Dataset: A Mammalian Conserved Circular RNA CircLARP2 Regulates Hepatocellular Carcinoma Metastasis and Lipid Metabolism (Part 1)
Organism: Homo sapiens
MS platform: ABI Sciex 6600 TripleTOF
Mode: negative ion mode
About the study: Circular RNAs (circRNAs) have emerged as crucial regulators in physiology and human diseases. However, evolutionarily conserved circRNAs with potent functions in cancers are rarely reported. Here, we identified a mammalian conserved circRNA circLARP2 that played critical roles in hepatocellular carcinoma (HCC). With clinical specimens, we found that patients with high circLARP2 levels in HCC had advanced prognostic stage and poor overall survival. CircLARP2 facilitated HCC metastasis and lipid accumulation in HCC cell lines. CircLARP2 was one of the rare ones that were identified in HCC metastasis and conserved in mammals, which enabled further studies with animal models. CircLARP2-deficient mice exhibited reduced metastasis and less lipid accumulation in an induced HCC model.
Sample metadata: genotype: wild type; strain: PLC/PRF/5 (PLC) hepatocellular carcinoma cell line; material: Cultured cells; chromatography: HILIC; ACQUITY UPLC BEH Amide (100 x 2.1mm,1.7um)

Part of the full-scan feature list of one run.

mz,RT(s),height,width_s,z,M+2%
1017.685,890,1.2e5,10,1,-
1159.678,890,1.2e5,11,1,-
945.684,890,1.1e5,11,1,53
1085.674,890,1.1e5,11,1,-
721.603,890,1.0e5,8,1,-
980.774,891,3.0e5,12,1,24
983.785,893,4.6e5,10,1,21
1051.772,893,1.3e5,10,1,-
1012.775,894,3.6e5,16,1,-
371.902,894,1.3e5,48,-,-
1009.800,895,2.1e5,13,1,-
225.898,895,1.4e5,46,-,-
668.615,897,4.2e5,9,1,36
1038.793,897,1.6e5,15,1,-
333.940,897,1.2e5,47,-,-
862.695,897,1.1e5,14,1,-
268.955,897,1.0e5,97,-,-
442.896,898,1.4e5,43,-,-
922.657,898,1.3e5,9,1,-
628.607,898,9.7e4,8,1,-
378.920,899,8.5e5,99,-,-
854.669,899,5.3e5,9,1,-
300.903,899,2.3e5,47,-,-
420.909,899,1.9e5,85,-,-
362.942,899,1.6e5,100,-,-
664.629,899,1.4e5,8,-,-
436.879,899,1.4e5,26,-,-
288.954,899,9.9e4,49,-,-
672.611,900,3.5e5,8,1,45
636.633,900,1.6e5,8,1,-
699.629,900,1.1e5,7,1,-
652.628,901,1.2e6,7,1,12
306.920,901,3.6e5,47,-,-
642.599,901,2.1e5,5,1,34
1048.796,901,1.3e5,7,1,-
1006.790,901,1.3e5,17,1,-
504.867,901,1.2e5,23,-,-
962.763,901,1.2e5,9,1,-
439.890,901,1.0e5,47,-,-
674.648,902,8.4e5,6,1,16
737.645,902,6.2e5,6,-,-
788.643,902,4.0e5,6,1,11
964.628,902,3.4e5,7,1,20
802.563,902,2.3e5,9,1,-
834.631,902,2.3e5,5,1,-
704.659,902,1.4e5,6,1,-
254.918,902,1.1e5,27,-,-
886.612,902,1.1e5,5,1,-
1026.600,902,1.0e5,5,-,-
896.640,903,8.2e5,7,1,15
874.694,903,6.6e5,8,1,41
1011.765,903,3.3e5,11,-,-
1032.616,903,1.8e5,8,1,-
218.983,903,1.8e5,99,-,-
958.611,903,1.2e5,5,1,-
336.943,903,9.8e4,90,-,-
1026.782,903,9.8e4,13,-,-
226.967,904,2.5e5,102,-,-
878.665,904,1.9e5,6,1,-
1037.784,904,1.4e5,16,-,-
1370.294,904,1.3e5,5,-,-
952.710,905,1.2e6,7,1,23
1020.699,905,3.8e5,7,1,-
730.559,905,1.8e5,12,1,-
752.597,905,1.4e5,9,-,-
414.891,905,1.3e5,63,-,-
1478.290,905,1.3e5,5,1,-
838.718,906,1.3e6,7,1,16
793.555,906,5.7e5,9,-,-
777.548,906,4.6e5,12,1,-
830.610,906,3.6e5,9,1,-
824.595,906,2.7e5,8,1,-
861.545,906,2.3e5,9,-,-
764.601,906,1.8e5,8,-,-
778.597,906,1.6e5,7,-,-
716.527,906,1.3e5,43,-,-
1361.266,906,1.1e5,10,1,-
1088.684,906,1.1e5,5,-,-
732.597,906,1.0e5,4,-,-
738.665,907,1.2e6,8,1,16
203.060,907,5.3e5,103,-,-
733.648,907,5.0e5,9,1,29
794.558,907,4.7e5,9,1,-
1412.263,907,4.7e5,6,1,47
392.391,907,4.4e5,7,1,-
1534.360,907,2.5e5,5,1,-
724.648,907,1.5e5,10,-,-
1351.181,907,1.4e5,9,1,-
694.969,908,6.8e5,6,1,-
1480.255,908,2.0e5,5,1,-
714.635,908,1.5e5,13,-,-
1417.921,908,1.4e5,11,1,-
716.622,908,1.1e5,8,-,-
1060.791,908,1.0e5,6,-,-
942.814,908,1.0e5,7,-,-
1334.248,909,1.0e6,9,1,72
900.710,909,2.6e5,14,1,-
294.955,909,2.1e5,99,-,-
862.546,909,1.3e5,7,-,-
956.735,909,1.1e5,8,1,-
776.546,910,1.0e6,12,-,-
1014.794,910,5.6e5,10,1,28
926.726,910,2.2e5,12,1,-
817.653,911,7.1e5,6,1,19
304.915,911,6.2e5,100,-,-
988.778,911,5.8e5,9,1,28
446.908,911,4.6e5,97,-,-
514.895,911,2.8e5,81,-,-
728.559,911,2.3e5,12,1,-
582.882,911,2.1e5,25,-,-
264.935,911,1.9e5,98,-,-
332.923,911,1.8e5,99,-,-
508.878,911,1.5e5,74,-,-
783.526,911,1.5e5,12,1,42
352.922,911,1.4e5,60,-,-
468.899,911,1.2e5,44,-,-
310.932,912,1.1e6,100,-,-
384.937,912,7.0e5,98,1,-
452.925,912,4.6e5,88,-,-
520.912,912,3.2e5,28,-,-
372.903,912,2.2e5,44,-,-
288.938,912,2.1e5,99,-,-
488.896,912,2.0e5,28,-,-
440.890,912,1.8e5,98,-,-
588.900,912,1.7e5,29,-,-
556.884,912,1.7e5,51,-,-
400.911,912,1.6e5,47,-,-
308.917,912,1.4e5,47,-,-
885.643,912,1.3e5,6,1,-
1040.811,912,1.3e5,8,1,-
1082.780,912,1.2e5,8,-,-
576.866,912,1.1e5,67,-,-
278.916,912,1.1e5,81,-,-
254.918,912,9.9e4,42,-,-
682.638,913,2.1e5,6,-,-
333.940,913,1.3e5,45,-,-
938.763,914,5.3e5,10,1,23
930.721,914,2.7e5,12,1,21
1006.749,914,1.5e5,6,-,-
1443.939,914,1.5e5,8,1,-
737.646,914,1.4e5,8,-,-
668.615,914,1.0e5,5,-,-
710.626,915,4.5e5,8,-,-
964.779,917,4.8e5,11,1,24
306.920,917,3.7e5,45,-,-
997.801,918,1.7e5,10,1,18
510.884,918,1.2e5,42,-,-
439.890,918,1.1e5,45,-,-
1032.765,918,1.1e5,11,1,-
442.896,919,1.6e5,43,-,-
374.908,920,2.1e5,45,-,-
368.891,920,2.1e5,45,-,-
225.898,920,1.5e5,51,-,-
1317.893,922,3.7e5,11,1,33
723.674,922,1.1e5,6,-,-
876.711,923,2.7e5,11,1,20
1394.924,923,2.5e5,17,-,-
1339.874,923,1.2e5,10,1,42
230.956,923,1.0e5,44,-,-
699.629,924,1.0e6,7,-,-
700.624,924,8.0e5,7,1,-
662.649,924,7.7e5,7,1,12
776.642,924,3.5e5,8,-,-
238.932,924,2.5e5,47,-,-
822.633,924,2.2e5,7,1,20
886.740,924,1.7e5,7,-,-
288.954,924,1.0e5,44,-,-
1365.890,925,8.0e5,10,1,36
902.726,925,2.9e5,15,1,20
1433.876,925,2.3e5,10,1,52
713.645,926,6.1e5,7,1,12
650.649,926,6.1e5,6,1,12
764.642,926,3.6e5,6,1,10
810.633,926,2.0e5,7,1,-
1501.869,926,1.2e5,10,1,-
666.644,927,5.4e5,6,1,10
778.562,927,1.7e5,9,1,-
812.660,928,1.6e5,11,1,27
740.681,928,1.3e5,11,1,-
842.668,928,9.7e4,9,1,-
1420.941,929,4.5e5,14,-,-
664.628,929,2.8e5,6,1,-
1441.921,929,1.6e5,11,1,-
1391.906,931,1.2e6,10,1,46
1459.893,931,4.2e5,10,1,35
1527.883,931,1.7e5,9,1,-
898.739,931,1.2e5,8,1,-
1449.864,931,1.1e5,9,1,88
982.790,932,1.5e5,10,1,27
1453.876,932,9.9e4,11,1,61
790.561,933,2.5e5,6,1,-
692.660,933,1.7e5,9,1,-
1476.881,933,9.9e4,14,-,-
662.649,934,7.7e5,7,1,-
725.645,934,7.6e5,8,1,13
776.642,934,3.7e5,7,1,18
822.632,934,2.6e5,7,1,-
1008.805,934,1.3e5,11,1,-
872.568,934,1.2e5,51,1,-
970.754,935,2.6e5,11,1,27
